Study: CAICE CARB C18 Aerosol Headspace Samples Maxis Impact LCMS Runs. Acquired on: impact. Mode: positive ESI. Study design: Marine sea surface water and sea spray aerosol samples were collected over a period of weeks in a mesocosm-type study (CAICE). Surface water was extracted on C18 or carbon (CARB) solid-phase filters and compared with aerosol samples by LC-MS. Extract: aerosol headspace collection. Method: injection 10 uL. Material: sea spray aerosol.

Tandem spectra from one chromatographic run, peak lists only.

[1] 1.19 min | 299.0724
m/z (Th) & Relative intensity \\
122.0716 & 14 \\
123.0101 & 19 \\
140.0134 & 11 \\
141.0236 & 26 \\
141.1139 & 12 \\
144.0470 & 11 \\
145.8882 & 12 \\
148.0096 & 13 \\
152.1044 & 12 \\
159.0375 & 11 \\
161.0492 & 15 \\
166.0720 & 12 \\
169.0175 & 100 \\
169.0857 & 11 \\
171.0127 & 12 \\
176.9991 & 12 \\
187.0282 & 62 \\
197.0012 & 15 \\
205.0384 & 45 \\
217.0646 & 11 \\
240.0254 & 14 \\
281.0602 & 13 \\

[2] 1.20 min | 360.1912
m/z (Th) & Relative intensity \\
102.0243 & 12 \\
102.0904 & 100 \\
113.0621 & 12 \\
123.1153 & 31 \\
124.1160 & 16 \\
125.0261 & 13 \\
140.9869 & 12 \\
159.0316 & 26 \\
163.9772 & 13 \\
169.0180 & 79 \\
169.0529 & 13 \\
170.0135 & 12 \\
171.0340 & 18 \\
187.0284 & 43 \\
187.0558 & 16 \\
188.9940 & 12 \\
195.0383 & 12 \\
205.0401 & 43 \\
216.0153 & 12 \\
299.0766 & 19 \\
299.1310 & 20 \\
300.1947 & 12 \\

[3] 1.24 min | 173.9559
m/z (Th) & Relative intensity \\
56.9928 & 10 \\
92.0466 & 14 \\
104.0470 & 10 \\
112.0454 & 10 \\
121.0064 & 10 \\
123.0243 & 11 \\
128.9825 & 14 \\
131.0588 & 31 \\
132.0666 & 100 \\
132.1043 & 10 \\
133.0729 & 11 \\
139.0052 & 18 \\
141.0908 & 11 \\
142.9571 & 10 \\
145.0704 & 19 \\
147.0411 & 10 \\
156.0788 & 12 \\
157.0161 & 22 \\
157.0751 & 15 \\
158.0847 & 29 \\
165.9926 & 12 \\
171.0861 & 10 \\

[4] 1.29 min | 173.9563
m/z (Th) & Relative intensity \\
67.0475 & 12 \\
92.0528 & 12 \\
98.9762 & 21 \\
108.0938 & 12 \\
115.0117 & 11 \\
119.0577 & 12 \\
126.9644 & 13 \\
130.9593 & 20 \\
131.0600 & 61 \\
132.0675 & 100 \\
132.9604 & 12 \\
136.0741 & 12 \\
139.0095 & 15 \\
143.0557 & 13 \\
143.9992 & 14 \\
145.0762 & 25 \\
146.0876 & 14 \\
148.1789 & 16 \\
154.0900 & 13 \\
157.0753 & 17 \\
158.0825 & 52 \\
172.1045 & 12 \\

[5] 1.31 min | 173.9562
m/z (Th) & Relative intensity \\
101.9922 & 9 \\
105.0678 & 9 \\
106.0608 & 10 \\
112.0475 & 8 \\
119.0627 & 8 \\
130.9685 & 9 \\
131.0597 & 22 \\
132.0667 & 100 \\
132.9568 & 16 \\
133.0712 & 17 \\
133.9737 & 8 \\
134.9583 & 9 \\
142.9583 & 8 \\
143.0011 & 10 \\
143.0629 & 10 \\
144.0422 & 10 \\
144.0665 & 10 \\
157.0754 & 17 \\
158.0836 & 27 \\
159.0877 & 9 \\
167.0704 & 8 \\
169.0529 & 9 \\

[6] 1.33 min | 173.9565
m/z (Th) & Relative intensity \\
101.9782 & 11 \\
104.0470 & 12 \\
104.9985 & 13 \\
107.0523 & 13 \\
109.9920 & 11 \\
118.0667 & 11 \\
119.0150 & 10 \\
119.0592 & 12 \\
131.0607 & 53 \\
132.0680 & 100 \\
132.9611 & 12 \\
133.0557 & 19 \\
133.0761 & 12 \\
134.0750 & 14 \\
139.0078 & 13 \\
145.0737 & 23 \\
146.0870 & 20 \\
153.0748 & 11 \\
157.0774 & 21 \\
158.0827 & 22 \\
159.1044 & 13 \\
160.1043 & 11 \\

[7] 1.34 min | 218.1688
m/z (Th) & Relative intensity \\
82.1039 & 8 \\
95.0452 & 6 \\
98.9738 & 23 \\
99.9778 & 6 \\
107.0832 & 10 \\
109.8752 & 7 \\
111.0561 & 7 \\
118.0882 & 6 \\
123.1131 & 6 \\
124.1145 & 7 \\
132.9557 & 7 \\
133.9543 & 7 \\
142.1220 & 100 \\
142.9465 & 6 \\
143.1218 & 12 \\
156.0714 & 6 \\
156.9770 & 7 \\
157.0692 & 6 \\
169.0700 & 6 \\
171.0862 & 6 \\
173.1106 & 8 \\
178.9944 & 6 \\

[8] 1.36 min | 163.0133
m/z (Th) & Relative intensity \\
56.9538 & 11 \\
56.9643 & 8 \\
57.9866 & 9 \\
79.0709 & 10 \\
96.8549 & 9 \\
98.9782 & 10 \\
118.0560 & 14 \\
119.0626 & 10 \\
122.0542 & 12 \\
123.0052 & 13 \\
123.9886 & 5 \\
131.0631 & 10 \\
132.0655 & 13 \\
136.9922 & 12 \\
145.0773 & 100 \\
146.0797 & 16 \\
147.0727 & 15 \\
151.0127 & 12 \\
151.1032 & 9 \\
161.1082 & 26 \\

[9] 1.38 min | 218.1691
m/z (Th) & Relative intensity \\
98.9731 & 30 \\
110.0671 & 10 \\
112.9897 & 11 \\
115.9415 & 8 \\
116.9883 & 8 \\
117.9652 & 8 \\
131.0569 & 8 \\
131.0801 & 8 \\
132.0656 & 7 \\
132.9561 & 8 \\
141.0248 & 8 \\
142.1222 & 100 \\
143.0060 & 10 \\
147.0050 & 8 \\
147.0315 & 8 \\
149.1087 & 9 \\
152.9888 & 7 \\
155.9770 & 7 \\
157.1066 & 10 \\
158.0777 & 9 \\
162.1060 & 8 \\
178.9360 & 8 \\

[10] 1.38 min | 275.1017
m/z (Th) & Relative intensity \\
98.9760 & 28 \\
114.0871 & 17 \\
114.9463 & 38 \\
128.9893 & 18 \\
130.9616 & 17 \\
132.9575 & 100 \\
133.9632 & 23 \\
142.9534 & 70 \\
149.9588 & 19 \\
151.9722 & 19 \\
158.9292 & 23 \\
165.2097 & 17 \\
173.9623 & 71 \\
174.9786 & 17 \\
177.1819 & 19 \\
191.9715 & 23 \\
192.9778 & 19 \\
193.0137 & 18 \\
213.0553 & 19 \\
215.9909 & 18 \\
219.0617 & 20 \\
234.0647 & 18 \\

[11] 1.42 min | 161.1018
m/z (Th) & Relative intensity \\
52.9647 & 6 \\
97.9954 & 10 \\
98.9742 & 7 \\
100.0692 & 9 \\
101.0085 & 8 \\
102.9982 & 11 \\
105.0312 & 7 \\
112.1023 & 5 \\
118.0471 & 8 \\
119.0598 & 20 \\
131.0564 & 11 \\
131.0801 & 7 \\
132.0724 & 19 \\
133.0730 & 7 \\
143.0631 & 8 \\
145.0322 & 9 \\
145.0754 & 100 \\
146.0834 & 63 \\
146.1071 & 9 \\
147.0873 & 8 \\
149.0977 & 8 \\
159.0920 & 8 \\

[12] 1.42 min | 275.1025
m/z (Th) & Relative intensity \\
73.0484 & 14 \\
90.9491 & 14 \\
116.9307 & 15 \\
130.9641 & 13 \\
132.9583 & 100 \\
132.9882 & 15 \\
138.9238 & 14 \\
139.0106 & 16 \\
142.9518 & 64 \\
149.9710 & 14 \\
150.9651 & 15 \\
154.9901 & 18 \\
158.9395 & 14 \\
161.0090 & 14 \\
173.9616 & 21 \\
174.8997 & 13 \\
191.9692 & 20 \\
194.0262 & 17 \\
196.0229 & 15 \\
204.0183 & 19 \\
214.9869 & 21 \\
217.0710 & 14 \\
